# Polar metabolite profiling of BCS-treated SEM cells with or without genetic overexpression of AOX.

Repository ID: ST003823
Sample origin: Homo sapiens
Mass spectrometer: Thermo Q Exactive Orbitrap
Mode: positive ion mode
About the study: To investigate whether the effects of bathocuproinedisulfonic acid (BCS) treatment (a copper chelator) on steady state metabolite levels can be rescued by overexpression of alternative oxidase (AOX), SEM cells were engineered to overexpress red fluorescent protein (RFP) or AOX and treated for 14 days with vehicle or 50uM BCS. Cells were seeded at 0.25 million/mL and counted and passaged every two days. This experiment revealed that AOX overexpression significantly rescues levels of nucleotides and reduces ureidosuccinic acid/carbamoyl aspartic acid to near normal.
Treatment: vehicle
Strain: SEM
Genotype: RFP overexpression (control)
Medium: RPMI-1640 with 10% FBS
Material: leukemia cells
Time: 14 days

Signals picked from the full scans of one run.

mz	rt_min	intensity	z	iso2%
203.222	18.36	4.9e4	-	-
196.126	18.36	4.2e4	-	-
224.912	18.39	3.6e5	-	-
312.891	18.39	2.0e5	-	-
330.875	18.39	1.8e5	-	-
268.901	18.39	1.4e5	-	-
146.980	18.39	1.4e5	-	-
192.138	18.39	1.1e5	-	-
120.055	18.39	1.0e5	-	-
144.932	18.39	1.0e5	-	-
363.170	18.39	8.0e4	-	-
690.715	18.39	6.9e4	-	-
136.112	18.39	5.7e4	-	-
452.320	18.39	5.5e4	-	-
314.145	18.39	5.3e4	-	-
247.166	18.39	4.6e4	-	-
356.277	18.39	4.6e4	-	-
412.820	18.41	4.4e5	-	-
478.792	18.41	3.3e5	-	-
584.755	18.41	1.9e5	-	-
518.785	18.41	1.9e5	-	-
186.918	18.41	1.6e5	-	-
434.828	18.41	1.3e5	-	-
228.909	18.41	1.1e5	-	-
194.117	18.41	1.0e5	-	-
624.744	18.41	8.0e4	-	-
518.811	18.41	7.9e4	-	-
646.753	18.41	7.4e4	-	-
668.737	18.41	7.1e4	-	-
730.735	18.41	6.7e4	-	-
562.772	18.41	6.6e4	-	-
602.792	18.41	5.8e4	-	-
139.075	18.41	5.7e4	-	-
624.771	18.41	5.7e4	-	-
452.813	18.41	5.1e4	-	-
640.719	18.41	5.0e4	-	-
295.210	18.41	4.8e4	-	-
611.178	18.41	4.5e4	-	-
346.849	18.41	4.4e4	-	-
372.827	18.44	5.7e5	-	-
350.846	18.44	2.5e5	-	-
308.855	18.44	1.5e5	-	-
456.810	18.44	1.3e5	-	-
600.730	18.44	1.3e5	-	-
496.829	18.44	1.2e5	-	-
144.933	18.44	1.1e5	-	-
534.759	18.44	1.1e5	-	-
374.825	18.44	7.9e4	-	-
196.937	18.44	7.3e4	-	-
578.747	18.44	6.3e4	-	-
558.826	18.44	5.7e4	-	-
414.818	18.44	5.1e4	-	-
662.729	18.44	4.1e4	-	-
428.794	18.46	2.6e5	-	-
494.766	18.46	2.3e5	-	-
328.864	18.46	1.0e5	-	-
450.802	18.46	1.0e5	-	-
616.700	18.46	9.9e4	-	-
472.784	18.46	9.4e4	-	-
390.799	18.46	8.0e4	-	-
240.886	18.46	7.7e4	-	-
430.791	18.46	6.2e4	-	-
718.718	18.46	5.6e4	-	-
412.845	18.46	5.4e4	-	-
496.764	18.46	5.1e4	-	-
618.763	18.46	4.9e4	-	-
596.783	18.46	4.1e4	-	-
388.802	18.49	3.5e5	-	-
444.768	18.49	1.8e5	-	-
202.892	18.49	1.7e5	-	-
510.740	18.49	1.6e5	-	-
324.828	18.49	1.3e5	-	-
160.893	18.49	8.1e4	-	-
488.758	18.49	8.0e4	-	-
244.883	18.49	7.2e4	-	-
371.313	18.49	7.1e4	-	-
428.819	18.49	6.5e4	-	-
512.803	18.49	6.4e4	-	-
550.734	18.49	6.1e4	-	-
632.675	18.49	5.8e4	-	-
293.195	18.49	5.8e4	-	-
174.204	18.49	5.4e4	-	-
446.766	18.49	5.3e4	-	-
512.738	18.49	5.1e4	-	-
243.980	18.49	4.8e4	-	-
368.817	18.49	4.5e4	-	-
537.165	18.49	4.4e4	-	-
366.819	18.51	1.9e5	-	-
526.714	18.51	1.3e5	-	-
344.838	18.51	8.2e4	-	-
164.897	18.51	7.1e4	-	-
406.773	18.51	6.7e4	-	-
610.691	18.51	5.6e4	-	-
590.776	18.51	5.6e4	-	-
650.712	18.51	5.5e4	-	-
612.754	18.51	5.2e4	-	-
550.759	18.51	4.6e4	-	-
566.705	18.51	4.5e4	-	-
528.712	18.51	4.2e4	-	-
404.775	18.54	2.5e5	-	-
218.865	18.54	1.7e5	-	-
250.050	18.54	1.5e5	-	-
90.091	18.54	1.2e5	-	-
460.743	18.54	1.1e5	-	-
466.776	18.54	1.1e5	-	-
504.733	18.54	9.0e4	-	-
444.793	18.54	8.0e4	-	-
544.752	18.54	7.6e4	-	-
528.777	18.54	7.5e4	-	-
628.729	18.54	5.9e4	-	-
384.791	18.54	5.6e4	-	-
262.855	18.54	5.0e4	-	-
588.714	18.54	4.8e4	-	-
566.730	18.54	4.3e4	-	-
188.128	18.54	3.9e4	-	-
238.890	18.54	3.9e4	-	-
88.075	18.56	5.7e5	-	-
338.804	18.56	4.5e5	-	-
144.982	18.56	4.0e5	-	-
382.794	18.56	2.0e5	-	-
260.857	18.56	1.9e5	-	-
420.749	18.56	1.7e5	-	-
80.954	18.56	1.5e5	-	-
340.802	18.56	1.2e5	-	-
542.689	18.56	1.1e5	-	-
157.133	18.56	8.2e4	-	-
160.896	18.56	7.8e4	-	-
155.070	18.56	7.4e4	-	-
429.237	18.56	6.1e4	-	-
156.945	18.56	6.0e4	-	-
160.907	18.56	5.7e4	-	-
130.086	18.56	5.0e4	-	-
666.686	18.56	4.7e4	-	-
279.092	18.56	4.6e4	-	-
101.071	18.56	4.4e4	-	-
544.688	18.56	4.0e4	-	-
448.348	18.56	3.8e4	-	-
360.812	18.59	1.0e5	-	-
482.750	18.59	8.3e4	-	-
520.707	18.59	8.1e4	-	-
644.703	18.59	7.9e4	-	-
606.750	18.59	7.1e4	-	-
476.716	18.59	7.0e4	-	-
176.866	18.59	6.6e4	-	-
610.178	18.59	6.5e4	-	-
422.747	18.59	6.4e4	-	-
582.705	18.59	5.2e4	-	-
620.658	18.59	4.8e4	-	-
96.927	18.62	5.4e5	-	-
354.778	18.62	2.9e5	-	-
232.841	18.62	2.6e5	-	-
398.767	18.62	1.5e5	-	-
356.776	18.62	1.2e5	-	-
436.723	18.62	1.2e5	-	-
460.768	18.62	1.1e5	-	-
172.919	18.62	5.8e4	-	-
744.659	18.62	5.0e4	-	-
682.656	18.62	4.8e4	-	-
462.766	18.62	4.0e4	-	-
882.567	18.62	4.0e4	-	-
276.830	18.64	2.6e5	-	-
138.919	18.64	9.0e4	-	-
234.839	18.64	8.7e4	-	-
498.724	18.64	7.5e4	-	-
558.659	18.64	7.4e4	-	-
278.828	18.64	7.2e4	-	-
660.678	18.64	7.0e4	-	-
598.679	18.64	6.8e4	-	-
393.289	18.64	6.7e4	-	-
176.867	18.64	5.5e4	-	-
400.765	18.64	5.3e4	-	-
372.750	18.64	5.3e4	-	-
798.586	18.64	4.5e4	-	-
562.720	18.64	3.8e4	-	-
314.786	18.67	4.9e5	-	-
316.783	18.67	1.6e5	-	-
180.871	18.67	1.3e5	-	-
560.722	18.67	8.0e4	-	-
536.681	18.67	6.7e4	-	-
378.783	18.67	6.3e4	-	-
235.169	18.67	5.0e4	-	-
574.633	18.67	4.9e4	-	-
254.864	18.67	4.4e4	-	-
376.785	18.69	1.3e5	-	-
476.742	18.69	6.6e4	-	-
622.720	18.69	6.4e4	-	-
782.612	18.69	5.1e4	-	-
185.117	18.69	5.0e4	-	-
416.739	18.69	4.6e4	-	-
212.212	18.69	4.6e4	-	-
176.883	18.69	4.6e4	-	-
600.678	18.69	4.0e4	-	-
698.630	18.69	3.8e4	-	-
370.751	18.72	1.3e5	-	-
414.741	18.72	1.0e5	-	-
576.697	18.72	5.3e4	-	-
452.697	18.72	5.1e4	-	-
676.648	18.72	5.0e4	-	-
492.690	18.72	4.6e4	-	-
514.698	18.72	4.2e4	-	-
800.585	18.72	3.8e4	-	-
662.676	18.74	4.5e4	-	-
638.694	18.77	4.8e4	-	-
438.721	18.77	4.5e4	-	-
241.059	18.80	4.0e4	-	-
152.128	18.87	7.8e4	-	-
191.127	18.90	8.7e4	-	-
159.065	18.90	3.9e4	-	-
136.105	18.95	3.9e4	-	-
759.212	18.95	3.8e4	-	-
129.138	18.98	3.9e5	1	-
266.865	18.98	3.3e5	-	-
250.891	18.98	3.2e5	-	-
290.883	18.98	2.0e5	-	-
184.920	18.98	1.5e5	-	-
372.827	18.98	1.2e5	-	-
388.802	18.98	8.8e4	-	-
428.794	18.98	6.7e4	-	-
160.180	18.98	6.5e4	-	-
159.149	18.98	5.3e4	-	-
510.740	18.98	4.9e4	-	-
268.863	18.98	4.8e4	-	-
412.820	19.03	7.1e4	-	-
211.096	19.03	6.3e4	-	-
306.857	19.06	1.9e5	-	-
494.766	19.06	5.1e4	-	-
312.899	19.11	5.1e4	-	-
218.895	19.16	4.6e4	-	-
233.174	19.19	6.4e4	-	-
390.875	19.24	5.3e4	-	-
186.148	19.24	3.9e4	-	-
234.917	19.37	4.3e5	-	-
274.910	19.37	3.4e5	-	-
340.880	19.37	1.9e5	-	-
168.946	19.37	1.5e5	-	-
380.872	19.37	1.3e5	-	-
140.971	19.37	5.8e4	-	-
180.964	19.37	4.9e4	-	-
142.122	19.37	4.1e4	-	-
190.049	19.40	5.8e4	-	-
187.180	19.42	4.3e4	-	-
218.948	19.45	6.5e4	-	-
173.080	19.47	1.7e5	-	-
399.248	19.47	1.2e5	1	-
119.089	19.47	9.9e4	-	-
119.039	19.47	7.3e4	-	-
130.050	19.47	6.3e4	-	-
185.153	19.47	4.1e4	-	-
279.179	19.47	3.8e4	-	-
195.122	19.50	3.8e5	-	-
163.075	19.50	1.6e5	-	-
239.148	19.50	1.3e5	-	-
309.226	19.50	9.7e4	-	-
186.944	19.50	6.6e4	-	-
277.200	19.50	3.9e4	-	-
135.101	19.53	5.4e5	-	-
155.106	19.53	8.8e4	-	-
168.123	19.53	8.0e4	-	-
287.221	19.53	6.2e4	-	-
143.106	19.53	4.9e4	-	-
182.165	19.53	4.5e4	-	-
222.112	19.53	4.3e4	-	-
234.133	19.55	1.7e5	-	-
304.247	19.55	9.5e4	-	-
139.050	19.55	4.5e4	-	-
226.180	19.58	1.3e5	-	-
172.133	19.58	1.2e5	-	-
362.896	19.58	4.8e4	-	-
250.987	19.60	5.2e4	-	-
190.107	19.60	5.1e4	-	-
104.070	19.68	1.1e5	-	-
226.936	19.71	4.1e4	-	-
161.164	19.73	7.2e4	-	-
138.055	19.76	4.6e4	-	-
148.097	19.76	4.3e4	-	-
213.098	19.81	1.1e5	-	-
219.982	19.81	4.0e4	-	-
139.111	19.84	5.4e4	-	-
438.838	19.84	4.7e4	-	-
452.879	19.84	4.0e4	-	-
171.112	19.87	3.9e5	1	-
143.039	19.87	2.3e5	-	-
164.067	19.87	1.3e5	-	-
161.050	19.87	1.3e5	-	-
244.190	19.87	1.0e5	-	-
139.018	19.87	8.7e4	-	-
214.090	19.87	7.1e4	-	-
233.967	19.87	5.9e4	-	-
274.943	19.87	5.5e4	-	-
274.993	19.87	5.4e4	-	-
180.044	19.87	5.0e4	-	-
170.117	19.87	4.4e4	-	-
256.983	19.87	4.3e4	-	-
157.086	19.87	4.3e4	-	-
315.969	19.87	4.2e4	-	-
123.040	19.89	1.8e5	-	-
198.000	19.89	8.8e4	-	-
158.165	19.89	7.7e4	-	-
194.084	19.89	4.5e4	-	-
187.096	19.89	4.4e4	-	-
221.016	19.89	4.3e4	-	-
82.013	19.89	3.9e4	-	-
297.959	19.92	8.0e4	-	-
97.991	19.92	7.9e4	-	-
253.179	19.92	5.0e4	-	-
375.935	19.92	4.9e4	-	-
174.000	19.92	4.6e4	-	-
202.921	19.94	7.3e4	-	-
378.872	19.94	5.0e4	-	-
235.153	19.94	4.3e4	-	-
197.017	19.97	1.2e5	-	-
273.960	19.97	6.9e4	-	-
